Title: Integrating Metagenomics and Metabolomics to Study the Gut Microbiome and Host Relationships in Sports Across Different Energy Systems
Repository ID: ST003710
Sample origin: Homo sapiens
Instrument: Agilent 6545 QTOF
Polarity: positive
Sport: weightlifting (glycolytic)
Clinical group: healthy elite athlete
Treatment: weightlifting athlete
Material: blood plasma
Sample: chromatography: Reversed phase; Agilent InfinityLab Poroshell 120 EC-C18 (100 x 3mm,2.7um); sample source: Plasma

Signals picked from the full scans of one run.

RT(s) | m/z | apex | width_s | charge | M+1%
1055 | 905.481 | 1.0e4 | 39 | - | -
1056 | 784.648 | 6.7e4 | 148 | 1 | 50
1058 | 459.303 | 4.4e4 | 5 | 1 | 31
1058 | 904.479 | 1.6e4 | 38 | - | -
1058 | 476.330 | 8.0e3 | 5 | - | -
1059 | 797.622 | 1.4e4 | 175 | - | -
1059 | 813.683 | 1.1e4 | 204 | - | -
1060 | 782.575 | 1.4e6 | 51 | 1 | 63
1062 | 757.620 | 1.1e4 | 85 | - | -
1063 | 702.215 | 1.5e4 | 5 | 1 | 55
1063 | 772.619 | 9.5e3 | 30 | - | -
1065 | 820.528 | 2.7e4 | 23 | - | -
1066 | 804.554 | 1.5e5 | 32 | 1 | 50
1066 | 503.108 | 3.9e4 | 15 | 1 | 51
1066 | 415.037 | 1.7e4 | 14 | 1 | 40
1066 | 149.045 | 9.6e3 | 15 | - | -
1067 | 536.166 | 2.5e5 | 14 | 1 | 48
1067 | 519.139 | 4.5e4 | 14 | 1 | 54
1067 | 706.540 | 8.1e3 | 49 | - | -
1068 | 281.052 | 3.4e4 | 14 | 1 | 25
1069 | 794.608 | 1.4e5 | 56 | 1 | 49
1069 | 783.642 | 8.2e4 | 52 | - | -
1069 | 744.589 | 3.0e4 | 84 | - | -
1069 | 821.531 | 1.5e4 | 23 | 1 | 70
1069 | 505.107 | 1.3e4 | 13 | 1 | 37
1069 | 830.568 | 1.1e4 | 31 | - | -
1070 | 619.492 | 1.9e4 | 10 | 1 | 41
1071 | 281.248 | 1.5e4 | 9 | - | -
1072 | 834.602 | 3.0e4 | 33 | 1 | 55
1072 | 745.594 | 1.4e4 | 85 | 1 | 72
1072 | 369.352 | 1.2e4 | 36 | 1 | 34
1072 | 637.469 | 8.7e3 | 7 | 2 | 66
1073 | 702.214 | 8.8e3 | 7 | - | -
1074 | 884.497 | 1.4e4 | 16 | - | -
1075 | 98.962 | 5.4e4 | 23 | - | -
1076 | 85.941 | 1.5e4 | 20 | - | -
1076 | 886.501 | 8.8e3 | 17 | 1 | 59
1076 | 809.649 | 8.4e3 | 12 | - | -
1077 | 100.957 | 2.3e4 | 23 | - | -
1077 | 77.941 | 1.3e4 | 25 | - | -
1077 | 860.498 | 9.1e3 | 19 | 1 | 54
1078 | 75.946 | 2.8e4 | 27 | - | -
1078 | 615.456 | 1.0e4 | 9 | 2 | 88
1080 | 57.935 | 1.3e4 | 22 | - | -
1081 | 116.972 | 1.1e4 | 23 | - | -
1082 | 478.330 | 1.2e4 | 23 | 1 | 32
1082 | 593.443 | 1.1e4 | 10 | 2 | 63
1093 | 619.492 | 8.5e3 | 10 | 1 | 50
1094 | 71.940 | 8.2e3 | 82 | - | -
1133 | 128.951 | 8.7e3 | 66 | 1 | 7
1137 | 453.784 | 1.6e4 | 42 | 1 | 21
1140 | 71.929 | 3.7e4 | 78 | - | -
1141 | 363.789 | 8.6e3 | 56 | - | -
1145 | 408.787 | 8.8e3 | 39 | - | -
1146 | 318.792 | 8.4e3 | 62 | 1 | 16
1151 | 89.940 | 1.5e4 | 90 | - | -
1162 | 87.924 | 8.6e3 | 72 | - | -
1165 | 113.964 | 1.7e4 | 61 | - | -
1166 | 73.945 | 4.3e4 | 71 | - | -
1166 | 97.953 | 8.7e3 | 49 | - | -
1167 | 70.942 | 1.8e4 | 61 | - | -
1168 | 55.935 | 2.1e4 | 68 | - | -
1169 | 99.948 | 1.2e5 | 54 | - | -
1169 | 81.938 | 3.7e4 | 55 | - | -
1169 | 106.942 | 1.5e4 | 35 | - | -
1169 | 190.872 | 1.2e4 | 54 | 1 | 10
1169 | 246.862 | 1.2e4 | 31 | - | -
1169 | 172.862 | 9.0e3 | 49 | 1 | 9
1170 | 88.932 | 4.4e4 | 59 | - | -
1172 | 90.948 | 7.0e4 | 66 | - | -
1172 | 88.952 | 8.1e3 | 48 | - | -
1173 | 72.937 | 2.5e5 | 63 | 1 | 3
1173 | 105.935 | 2.9e4 | 79 | - | -
1177 | 99.967 | 8.8e3 | 5 | 1 | 12
